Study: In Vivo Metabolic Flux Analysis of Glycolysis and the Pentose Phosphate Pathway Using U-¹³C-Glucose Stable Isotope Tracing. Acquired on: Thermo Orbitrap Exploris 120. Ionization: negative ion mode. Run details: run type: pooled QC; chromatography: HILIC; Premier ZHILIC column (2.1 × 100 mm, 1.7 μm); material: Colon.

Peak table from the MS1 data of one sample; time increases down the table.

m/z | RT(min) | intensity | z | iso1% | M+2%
306.0205 | 4.16 | 4.2e5 | - | - | -
814.0191 | 4.16 | 3.8e5 | - | - | -
727.9923 | 4.16 | 3.7e5 | - | - | -
879.5455 | 4.16 | 2.6e5 | - | - | -
701.0227 | 4.16 | 9.5e5 | - | - | -
97.6723 | 4.16 | 8.2e5 | - | - | -
891.0252 | 4.16 | 7.0e5 | - | - | -
106.7838 | 4.16 | 6.5e5 | - | - | -
448.0369 | 4.16 | 5.6e5 | - | - | -
938.0809 | 4.16 | 5.4e5 | - | - | -
716.0626 | 4.16 | 4.4e5 | - | - | -
88.6722 | 4.16 | 3.8e5 | - | - | -
1002.0485 | 4.17 | 2.2e6 | 2 | 76 | -
88.5607 | 4.17 | 1.7e6 | - | - | -
373.0105 | 4.17 | 1.1e6 | - | - | -
70.4491 | 4.17 | 1.0e6 | - | - | -
856.0781 | 4.17 | 9.5e5 | - | - | -
79.5607 | 4.17 | 9.1e5 | - | - | -
932.0268 | 4.17 | 6.2e5 | 2 | 98 | -
611.0723 | 4.17 | 5.7e5 | - | - | -
634.0207 | 4.17 | 3.9e5 | - | - | -
775.0471 | 4.17 | 3.1e5 | - | - | -
961.5489 | 4.17 | 1.4e6 | - | - | -
116.9725 | 4.17 | 5.2e5 | - | - | -
76.2561 | 4.17 | 4.1e5 | - | - | -
99.0063 | 4.17 | 3.9e5 | - | - | -
783.0260 | 4.17 | 3.6e5 | - | - | -
417.0367 | 4.17 | 3.5e5 | - | - | -
920.0457 | 4.18 | 1.3e6 | - | - | -
291.0074 | 4.18 | 1.3e6 | - | - | -
537.0167 | 4.18 | 1.2e6 | - | - | -
124.0016 | 4.18 | 6.4e5 | - | - | -
606.7949 | 4.18 | 5.1e5 | - | - | -
562.9879 | 4.18 | 4.3e5 | - | - | -
554.0400 | 4.18 | 1.1e6 | - | - | -
1014.0292 | 4.18 | 9.7e5 | - | - | -
1014.5298 | 4.18 | 4.2e5 | - | - | -
282.0571 | 4.18 | 1.5e6 | - | - | -
903.0055 | 4.18 | 1.4e6 | - | - | -
223.0127 | 4.18 | 7.1e5 | - | - | -
398.9820 | 4.18 | 5.6e5 | - | - | -
472.0371 | 4.18 | 5.4e5 | - | - | -
252.0660 | 4.18 | 5.2e5 | - | - | -
973.5295 | 4.18 | 5.0e5 | - | - | -
201.0709 | 4.19 | 2.4e6 | - | - | -
305.0124 | 4.19 | 1.2e6 | - | - | -
223.0272 | 4.19 | 6.6e5 | - | - | -
611.0406 | 4.19 | 6.3e5 | - | - | -
650.0128 | 4.19 | 6.1e5 | - | - | -
410.9872 | 4.19 | 6.0e5 | - | - | -
168.9894 | 4.19 | 5.0e5 | - | - | -
568.0094 | 4.19 | 4.1e5 | - | - | -
903.5067 | 4.19 | 2.8e5 | - | - | -
821.0025 | 4.19 | 1.8e6 | - | - | -
1044.0537 | 4.19 | 1.1e6 | - | - | -
645.9887 | 4.19 | 5.6e5 | - | - | -
447.0347 | 4.20 | 2.1e6 | - | - | -
738.9994 | 4.20 | 1.5e6 | - | - | -
973.0278 | 4.20 | 8.3e5 | - | - | -
509.0216 | 4.20 | 5.8e5 | - | - | -
693.0438 | 4.20 | 4.1e5 | - | - | -
656.9965 | 4.21 | 1.6e6 | 1 | 16 | -
985.0082 | 4.21 | 1.3e6 | 1 | 30 | -
427.0187 | 4.21 | 3.3e5 | - | - | -
895.0179 | 4.21 | 6.8e5 | - | - | -
218.9582 | 4.21 | 2.6e5 | - | - | -
190.0152 | 4.22 | 1.3e6 | - | - | -
108.0124 | 4.22 | 1.3e6 | - | - | -
904.0092 | 4.22 | 4.7e5 | - | - | -
480.9850 | 4.22 | 1.0e6 | - | - | -
574.9934 | 4.22 | 7.5e5 | - | - | -
822.0053 | 4.22 | 5.5e5 | - | - | -
944.0074 | 4.22 | 4.2e5 | - | - | -
316.9789 | 4.22 | 3.6e5 | - | - | -
345.0155 | 4.22 | 3.3e5 | - | - | -
399.9796 | 4.23 | 1.1e6 | - | - | -
492.9901 | 4.23 | 5.6e5 | - | - | -
482.9866 | 4.23 | 4.2e5 | - | - | -
179.0561 | 4.23 | 1.9e6 | - | - | -
135.0299 | 4.23 | 9.2e5 | - | - | -
1026.0104 | 4.23 | 3.0e5 | - | - | -
141.0134 | 4.23 | 8.3e5 | - | - | -
110.0082 | 4.23 | 4.2e5 | - | - | -
305.0141 | 4.23 | 3.9e5 | - | - | -
249.0527 | 4.24 | 2.1e6 | 1 | 11 | -
928.0429 | 4.24 | 1.3e6 | 1 | 36 | -
145.9655 | 4.24 | 1.0e6 | - | - | -
1010.0452 | 4.24 | 6.8e5 | 1 | 28 | -
495.0620 | 4.24 | 3.9e5 | - | - | -
870.0010 | 4.24 | 2.8e5 | - | - | -
846.0399 | 4.25 | 2.3e6 | 1 | 22 | 10
952.0034 | 4.25 | 3.1e5 | - | - | -
194.9641 | 4.25 | 3.1e5 | - | - | -
75.7820 | 4.25 | 2.7e5 | - | - | -
567.0264 | 4.25 | 2.1e6 | 1 | 16 | 7
731.0328 | 4.25 | 2.0e6 | 1 | 19 | -
89.0244 | 4.25 | 1.5e6 | - | - | -
813.0358 | 4.25 | 1.3e6 | 1 | 27 | -
895.0406 | 4.25 | 6.7e5 | 1 | 25 | -
616.0248 | 4.25 | 5.9e5 | - | - | -
